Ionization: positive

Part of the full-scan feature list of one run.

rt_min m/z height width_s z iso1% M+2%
8.34 236.949 8.1e0 3 - - -
8.35 155.005 4.1e1 11 - - -
8.35 241.896 1.8e1 7 - - -
8.38 139.998 1.6e1 3 - - -
8.38 117.938 7.1e0 5 - - -
8.39 111.987 2.2e1 4 - - -
8.39 115.971 2.2e1 6 - - -
8.39 145.932 7.1e0 7 - - -
8.41 155.001 3.0e1 5 - - -
8.42 186.968 3.5e1 3 - - -
8.44 112.519 9.1e0 4 - - -
8.45 139.994 2.0e1 7 - - -
8.45 137.998 8.0e0 4 - - -
8.46 100.015 7.1e0 8 - - -
8.46 100.512 1.5e1 5 - - -
8.51 130.971 3.9e1 14 - - -
8.51 241.902 1.4e1 4 - - -
8.52 115.970 2.0e1 15 - - -
8.53 113.016 8.1e0 12 - - -
8.53 153.992 5.1e0 3 - - -
8.54 100.511 2.2e1 4 - - -
8.54 169.983 1.4e1 5 - - -
8.54 114.972 9.8e0 6 - - -
8.55 102.093 1.9e1 13 - - -
8.56 186.968 4.2e1 6 - - -
8.56 185.991 2.1e1 10 - - -
8.56 241.891 1.8e1 6 - - -
8.57 110.022 3.2e1 40 - - -
8.59 184.993 1.8e1 12 - - -
8.61 130.974 3.9e1 6 - - -
8.61 102.097 1.9e1 13 - - -
8.63 182.994 2.8e1 5 - - -
8.63 100.511 1.8e1 4 - - -
8.63 171.154 6.1e0 3 - - -
8.65 112.974 1.3e1 4 - - -
8.68 130.972 3.9e1 18 - - -
8.69 201.016 3.4e1 18 - - -
8.69 140.995 1.1e1 6 - - -
8.71 169.987 2.5e1 2 - - -
8.71 391.292 7.1e0 6 - - -
